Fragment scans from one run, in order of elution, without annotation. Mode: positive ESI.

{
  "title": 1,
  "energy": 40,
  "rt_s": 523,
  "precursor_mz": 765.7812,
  "data": [[60.082, 10], [102.128, 100], [103.132, 12], [264.269, 5]]
}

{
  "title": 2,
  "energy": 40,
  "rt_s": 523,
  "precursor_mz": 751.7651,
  "data": [[88.113, 100], [89.116, 9], [264.269, 2]]
}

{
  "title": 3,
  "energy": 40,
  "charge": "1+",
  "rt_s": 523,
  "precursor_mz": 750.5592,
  "data": [[88.113, 100]]
}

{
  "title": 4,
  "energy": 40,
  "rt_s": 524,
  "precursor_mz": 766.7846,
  "data": [[60.082, 8], [88.113, 4], [102.128, 100], [103.132, 22], [104.108, 3], [264.268, 10], [265.272, 4], [301.779, 2], [647.650, 4]]
}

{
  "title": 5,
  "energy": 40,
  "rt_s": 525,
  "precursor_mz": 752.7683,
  "data": [[59.061, 4], [88.113, 100], [89.116, 16], [264.269, 3], [265.273, 3], [301.796, 9]]
}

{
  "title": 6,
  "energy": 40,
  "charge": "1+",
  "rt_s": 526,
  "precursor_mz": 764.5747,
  "data": [[60.082, 9], [102.128, 100]]
}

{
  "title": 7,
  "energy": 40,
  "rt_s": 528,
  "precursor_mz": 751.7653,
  "data": [[88.113, 100], [89.116, 10]]
}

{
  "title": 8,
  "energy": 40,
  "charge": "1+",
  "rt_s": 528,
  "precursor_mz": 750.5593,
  "data": [[88.113, 100], [102.129, 2]]
}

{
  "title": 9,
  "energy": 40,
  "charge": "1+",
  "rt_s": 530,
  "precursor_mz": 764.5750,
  "data": [[60.082, 8], [102.128, 100]]
}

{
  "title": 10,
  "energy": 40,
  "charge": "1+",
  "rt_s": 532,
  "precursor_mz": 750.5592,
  "data": [[88.113, 100]]
}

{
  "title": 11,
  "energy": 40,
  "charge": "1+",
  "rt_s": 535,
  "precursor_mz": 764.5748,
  "data": [[60.082, 10], [102.128, 100]]
}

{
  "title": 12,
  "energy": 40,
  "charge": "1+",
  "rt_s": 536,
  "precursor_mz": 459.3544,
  "data": [[59.061, 100], [88.113, 4], [102.129, 3], [272.249, 3], [301.807, 8], [331.189, 3], [341.243, 3], [409.771, 3]]
}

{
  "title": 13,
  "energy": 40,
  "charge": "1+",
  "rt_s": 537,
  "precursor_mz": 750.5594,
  "data": [[88.113, 100]]
}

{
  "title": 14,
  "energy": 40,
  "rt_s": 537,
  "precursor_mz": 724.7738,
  "data": [[55.055, 3], [57.071, 3], [59.061, 3], [69.071, 5], [81.071, 3], [83.087, 4], [88.113, 100], [89.116, 12], [95.086, 3], [689.635, 4]]
}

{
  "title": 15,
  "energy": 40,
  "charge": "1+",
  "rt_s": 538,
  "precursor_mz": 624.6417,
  "data": [[59.061, 7], [88.113, 100], [191.048, 2], [213.257, 2], [227.004, 2], [282.279, 6], [301.788, 10], [585.677, 2]]
}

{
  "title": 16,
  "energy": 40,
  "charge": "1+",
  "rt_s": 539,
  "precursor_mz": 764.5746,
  "data": [[60.082, 9], [102.128, 100]]
}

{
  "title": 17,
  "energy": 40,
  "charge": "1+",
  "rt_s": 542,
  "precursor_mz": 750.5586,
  "data": [[88.113, 100]]
}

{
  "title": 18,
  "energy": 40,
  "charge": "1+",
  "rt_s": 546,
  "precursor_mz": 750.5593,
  "data": [[88.113, 100]]
}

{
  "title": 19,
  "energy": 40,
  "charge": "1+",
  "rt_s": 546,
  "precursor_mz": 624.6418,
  "data": [[59.061, 7], [88.113, 100], [102.128, 3], [301.792, 21]]
}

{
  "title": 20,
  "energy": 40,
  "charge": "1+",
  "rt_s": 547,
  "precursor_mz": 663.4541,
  "data": [[57.071, 67], [251.047, 22], [266.285, 14], [327.078, 100], [383.142, 78], [439.204, 93], [495.267, 65], [551.330, 78], [607.392, 61], [663.453, 16]]
}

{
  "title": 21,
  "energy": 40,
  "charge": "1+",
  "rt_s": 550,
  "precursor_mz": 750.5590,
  "data": [[88.113, 100]]
}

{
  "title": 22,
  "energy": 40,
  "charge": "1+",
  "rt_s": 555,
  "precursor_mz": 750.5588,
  "data": [[88.113, 100]]
}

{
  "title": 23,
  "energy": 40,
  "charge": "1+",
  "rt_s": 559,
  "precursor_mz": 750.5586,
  "data": [[88.113, 100]]
}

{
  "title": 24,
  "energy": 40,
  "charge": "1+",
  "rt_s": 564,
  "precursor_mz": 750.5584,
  "data": [[55.055, 4], [57.071, 2], [69.071, 4], [81.071, 3], [83.086, 3], [88.113, 100], [95.086, 3], [339.290, 9], [451.415, 7], [715.661, 3]]
}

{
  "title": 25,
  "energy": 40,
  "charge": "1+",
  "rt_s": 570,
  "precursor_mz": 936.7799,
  "data": [[74.097, 100], [88.113, 7]]
}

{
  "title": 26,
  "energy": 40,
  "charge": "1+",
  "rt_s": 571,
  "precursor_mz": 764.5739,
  "data": [[60.082, 9], [102.128, 100]]
}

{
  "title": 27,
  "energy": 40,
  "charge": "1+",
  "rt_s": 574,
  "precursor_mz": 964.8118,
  "data": [[85.102, 24], [88.113, 4], [102.128, 100]]
}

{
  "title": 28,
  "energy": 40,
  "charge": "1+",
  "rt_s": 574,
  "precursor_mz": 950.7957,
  "data": [[71.086, 5], [88.113, 100]]
}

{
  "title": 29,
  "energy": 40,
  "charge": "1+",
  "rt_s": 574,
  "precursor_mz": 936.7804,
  "data": [[74.097, 100], [88.113, 5]]
}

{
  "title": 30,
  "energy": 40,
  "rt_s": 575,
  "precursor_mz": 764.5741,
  "data": [[60.082, 8], [102.128, 100]]
}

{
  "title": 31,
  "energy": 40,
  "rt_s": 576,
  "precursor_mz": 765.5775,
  "data": [[60.082, 10], [102.128, 100], [103.132, 13], [301.789, 3]]
}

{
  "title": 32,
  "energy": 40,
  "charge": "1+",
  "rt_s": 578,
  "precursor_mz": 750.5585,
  "data": [[88.113, 100]]
}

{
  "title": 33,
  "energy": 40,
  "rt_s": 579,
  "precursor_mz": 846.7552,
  "data": [[59.061, 84], [67.055, 78], [69.071, 63], [81.071, 100], [93.071, 67], [95.086, 44], [107.086, 40], [549.479, 41], [575.492, 68], [577.508, 42]]
}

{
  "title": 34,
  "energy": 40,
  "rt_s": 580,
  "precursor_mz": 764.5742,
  "data": [[60.082, 8], [102.128, 100]]
}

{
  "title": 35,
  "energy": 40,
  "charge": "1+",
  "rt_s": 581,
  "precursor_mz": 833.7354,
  "data": [[59.061, 100], [301.796, 2]]
}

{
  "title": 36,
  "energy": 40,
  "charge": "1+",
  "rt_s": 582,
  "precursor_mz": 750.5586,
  "data": [[88.113, 100]]
}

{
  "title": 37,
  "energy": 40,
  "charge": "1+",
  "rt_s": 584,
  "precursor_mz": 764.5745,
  "data": [[60.082, 8], [102.128, 100]]
}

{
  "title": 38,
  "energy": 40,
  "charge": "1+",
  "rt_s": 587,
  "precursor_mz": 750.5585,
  "data": [[88.113, 100]]
}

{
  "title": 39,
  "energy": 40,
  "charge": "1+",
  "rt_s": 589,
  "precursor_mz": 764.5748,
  "data": [[60.082, 9], [102.128, 100]]
}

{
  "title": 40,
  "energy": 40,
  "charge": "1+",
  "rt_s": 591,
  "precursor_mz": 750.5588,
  "data": [[88.113, 100]]
}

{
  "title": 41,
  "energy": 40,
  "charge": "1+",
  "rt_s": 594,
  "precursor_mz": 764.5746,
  "data": [[60.082, 9], [102.128, 100]]
}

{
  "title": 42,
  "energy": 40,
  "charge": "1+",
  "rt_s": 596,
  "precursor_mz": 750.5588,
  "data": [[88.113, 100], [301.794, 2]]
}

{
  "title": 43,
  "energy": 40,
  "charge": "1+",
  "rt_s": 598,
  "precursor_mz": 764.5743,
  "data": [[60.082, 9], [102.128, 100]]
}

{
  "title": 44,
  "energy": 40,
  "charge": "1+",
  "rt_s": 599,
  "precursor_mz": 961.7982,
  "data": [[67.055, 83], [79.055, 68], [81.071, 72], [88.113, 96], [91.055, 60], [95.087, 65], [102.129, 87], [301.793, 100], [412.050, 59], [824.908, 59]]
}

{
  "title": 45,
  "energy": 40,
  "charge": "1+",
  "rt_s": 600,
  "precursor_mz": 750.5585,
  "data": [[88.113, 100]]
}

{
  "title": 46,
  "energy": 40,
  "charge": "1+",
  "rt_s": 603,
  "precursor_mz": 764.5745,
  "data": [[60.082, 9], [102.128, 100]]
}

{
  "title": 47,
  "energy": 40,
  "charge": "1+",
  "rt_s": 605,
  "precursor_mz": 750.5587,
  "data": [[88.113, 100]]
}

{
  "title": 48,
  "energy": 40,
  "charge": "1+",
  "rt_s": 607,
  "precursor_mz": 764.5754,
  "data": [[60.082, 9], [102.128, 100]]
}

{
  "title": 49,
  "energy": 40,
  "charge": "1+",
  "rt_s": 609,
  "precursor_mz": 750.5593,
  "data": [[88.113, 100]]
}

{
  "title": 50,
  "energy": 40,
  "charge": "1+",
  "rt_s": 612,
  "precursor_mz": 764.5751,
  "data": [[60.082, 8], [102.128, 100]]
}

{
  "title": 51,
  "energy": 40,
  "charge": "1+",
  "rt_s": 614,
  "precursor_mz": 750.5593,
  "data": [[88.113, 100]]
}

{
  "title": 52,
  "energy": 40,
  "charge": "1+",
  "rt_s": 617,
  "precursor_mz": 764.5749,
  "data": [[60.082, 9], [102.128, 100]]
}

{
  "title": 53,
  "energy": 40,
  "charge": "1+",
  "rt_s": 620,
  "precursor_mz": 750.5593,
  "data": [[88.113, 100]]
}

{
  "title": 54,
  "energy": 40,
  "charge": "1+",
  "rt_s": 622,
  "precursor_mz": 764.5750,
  "data": [[60.082, 9], [102.128, 100]]
}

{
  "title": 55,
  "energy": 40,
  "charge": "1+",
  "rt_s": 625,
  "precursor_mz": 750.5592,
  "data": [[88.113, 100]]
}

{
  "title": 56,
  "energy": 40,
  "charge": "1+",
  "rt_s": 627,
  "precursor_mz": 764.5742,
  "data": [[60.082, 9], [102.128, 100]]
}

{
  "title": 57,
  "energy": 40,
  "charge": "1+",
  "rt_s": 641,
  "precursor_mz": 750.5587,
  "data": [[88.113, 100]]
}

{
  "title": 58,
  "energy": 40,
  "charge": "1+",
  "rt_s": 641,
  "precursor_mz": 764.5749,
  "data": [[60.082, 9], [102.128, 100]]
}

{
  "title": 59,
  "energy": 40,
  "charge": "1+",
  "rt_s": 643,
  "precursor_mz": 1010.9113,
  "data": [[85.102, 11], [102.128, 100]]
}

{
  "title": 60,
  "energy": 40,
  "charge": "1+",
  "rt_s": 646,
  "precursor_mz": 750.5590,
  "data": [[88.113, 100]]
}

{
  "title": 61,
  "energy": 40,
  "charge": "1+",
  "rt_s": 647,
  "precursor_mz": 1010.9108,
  "data": [[85.102, 12], [102.128, 100]]
}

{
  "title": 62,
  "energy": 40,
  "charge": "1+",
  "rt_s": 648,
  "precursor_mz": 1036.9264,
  "data": [[85.102, 12], [102.128, 100]]
}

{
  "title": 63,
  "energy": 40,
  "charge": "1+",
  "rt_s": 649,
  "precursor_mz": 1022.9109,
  "data": [[71.086, 2], [88.113, 100], [102.128, 4]]
}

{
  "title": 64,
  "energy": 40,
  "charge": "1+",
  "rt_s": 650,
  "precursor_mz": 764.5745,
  "data": [[60.082, 9], [102.128, 100]]
}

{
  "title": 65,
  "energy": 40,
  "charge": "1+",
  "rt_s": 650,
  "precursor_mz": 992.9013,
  "data": [[85.102, 13], [102.128, 100], [122.082, 3]]
}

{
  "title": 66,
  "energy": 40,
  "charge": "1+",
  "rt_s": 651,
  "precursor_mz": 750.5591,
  "data": [[88.113, 100]]
}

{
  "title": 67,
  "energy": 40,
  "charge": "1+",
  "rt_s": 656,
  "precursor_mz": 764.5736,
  "data": [[60.082, 9], [102.128, 100]]
}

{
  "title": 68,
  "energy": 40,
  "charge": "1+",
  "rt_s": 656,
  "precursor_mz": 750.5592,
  "data": [[88.113, 100]]
}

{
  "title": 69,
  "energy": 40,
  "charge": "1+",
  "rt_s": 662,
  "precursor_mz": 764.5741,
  "data": [[60.082, 9], [102.128, 100]]
}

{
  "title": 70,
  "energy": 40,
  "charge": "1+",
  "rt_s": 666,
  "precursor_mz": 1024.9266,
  "data": [[71.086, 2], [88.113, 100], [102.129, 2]]
}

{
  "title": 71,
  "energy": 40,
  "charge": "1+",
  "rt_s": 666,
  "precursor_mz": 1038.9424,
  "data": [[85.102, 11], [102.128, 100]]
}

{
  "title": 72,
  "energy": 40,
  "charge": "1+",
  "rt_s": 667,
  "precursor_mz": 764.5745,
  "data": [[60.082, 8], [102.128, 100]]
}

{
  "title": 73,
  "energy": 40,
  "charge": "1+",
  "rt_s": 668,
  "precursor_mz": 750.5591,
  "data": [[88.113, 100]]
}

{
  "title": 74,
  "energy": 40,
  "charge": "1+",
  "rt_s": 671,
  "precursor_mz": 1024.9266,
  "data": [[71.086, 3], [88.113, 100]]
}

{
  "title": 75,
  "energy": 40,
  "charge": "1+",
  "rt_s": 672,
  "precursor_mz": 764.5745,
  "data": [[60.082, 9], [102.128, 100]]
}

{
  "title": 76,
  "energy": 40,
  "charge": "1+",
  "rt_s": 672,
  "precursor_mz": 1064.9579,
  "data": [[85.102, 12], [102.128, 100]]
}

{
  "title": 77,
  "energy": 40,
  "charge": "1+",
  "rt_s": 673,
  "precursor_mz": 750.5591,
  "data": [[88.113, 100]]
}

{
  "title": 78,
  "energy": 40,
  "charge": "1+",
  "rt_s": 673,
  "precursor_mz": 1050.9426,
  "data": [[88.113, 100]]
}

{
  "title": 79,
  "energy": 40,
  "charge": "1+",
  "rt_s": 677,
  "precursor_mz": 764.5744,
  "data": [[60.082, 9], [102.128, 100]]
}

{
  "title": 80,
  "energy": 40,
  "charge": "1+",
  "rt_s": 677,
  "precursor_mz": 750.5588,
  "data": [[88.113, 100]]
}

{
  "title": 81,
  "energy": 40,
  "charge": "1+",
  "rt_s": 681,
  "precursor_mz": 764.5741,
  "data": [[60.082, 9], [102.128, 100]]
}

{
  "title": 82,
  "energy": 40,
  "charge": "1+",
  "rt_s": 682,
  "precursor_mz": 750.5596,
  "data": [[88.113, 100]]
}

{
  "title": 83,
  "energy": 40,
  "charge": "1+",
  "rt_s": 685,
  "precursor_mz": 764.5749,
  "data": [[60.082, 9], [102.128, 100]]
}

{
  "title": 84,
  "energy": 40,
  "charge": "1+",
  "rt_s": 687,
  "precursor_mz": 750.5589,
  "data": [[88.113, 100]]
}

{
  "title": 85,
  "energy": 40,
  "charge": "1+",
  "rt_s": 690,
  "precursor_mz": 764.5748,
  "data": [[60.082, 9], [102.128, 100]]
}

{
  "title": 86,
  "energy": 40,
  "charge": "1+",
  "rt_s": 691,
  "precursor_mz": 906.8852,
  "data": [[71.086, 4], [88.113, 100]]
}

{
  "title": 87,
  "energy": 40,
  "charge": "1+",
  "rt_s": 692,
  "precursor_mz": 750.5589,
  "data": [[88.113, 100]]
}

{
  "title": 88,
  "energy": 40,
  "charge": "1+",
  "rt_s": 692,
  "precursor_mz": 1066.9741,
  "data": [[74.097, 3], [85.102, 13], [88.113, 6], [102.128, 100]]
}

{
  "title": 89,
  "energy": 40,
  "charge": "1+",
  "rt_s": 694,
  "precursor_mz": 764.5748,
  "data": [[60.082, 8], [102.128, 100]]
}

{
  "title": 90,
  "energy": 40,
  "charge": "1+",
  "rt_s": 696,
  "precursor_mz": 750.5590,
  "data": [[88.113, 100]]
}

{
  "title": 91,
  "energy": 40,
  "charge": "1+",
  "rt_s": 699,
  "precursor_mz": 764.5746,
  "data": [[60.082, 9], [102.128, 100]]
}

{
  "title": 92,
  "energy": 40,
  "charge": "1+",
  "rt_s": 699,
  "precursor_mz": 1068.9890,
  "data": [[85.102, 11], [102.128, 100], [301.797, 2]]
}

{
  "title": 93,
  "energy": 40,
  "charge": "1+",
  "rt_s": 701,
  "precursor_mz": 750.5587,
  "data": [[88.113, 100]]
}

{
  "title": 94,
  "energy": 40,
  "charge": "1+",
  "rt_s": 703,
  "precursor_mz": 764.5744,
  "data": [[60.082, 9], [102.128, 100]]
}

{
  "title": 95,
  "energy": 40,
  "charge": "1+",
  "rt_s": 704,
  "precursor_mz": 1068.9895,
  "data": [[85.102, 12], [102.128, 100]]
}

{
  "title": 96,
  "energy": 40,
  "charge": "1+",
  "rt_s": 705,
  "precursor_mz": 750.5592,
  "data": [[88.113, 100]]
}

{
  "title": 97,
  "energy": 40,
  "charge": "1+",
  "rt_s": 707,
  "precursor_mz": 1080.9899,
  "data": [[88.113, 100], [102.128, 4]]
}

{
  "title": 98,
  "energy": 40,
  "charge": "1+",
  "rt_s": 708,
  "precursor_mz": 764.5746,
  "data": [[60.082, 9], [102.128, 100]]
}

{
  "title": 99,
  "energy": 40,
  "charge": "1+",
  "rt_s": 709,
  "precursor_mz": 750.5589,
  "data": [[88.113, 100]]
}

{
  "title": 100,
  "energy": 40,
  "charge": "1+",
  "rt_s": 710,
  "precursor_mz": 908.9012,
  "data": [[71.086, 4], [88.113, 100]]
}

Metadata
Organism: Homo sapiens; Rickettsia parkeri
MS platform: Thermo Q Exactive HF hybrid Orbitrap
Treatment: Rickettsia parkeri infection
Strain: A549
Material: A549 cells
Time: 4 days
Data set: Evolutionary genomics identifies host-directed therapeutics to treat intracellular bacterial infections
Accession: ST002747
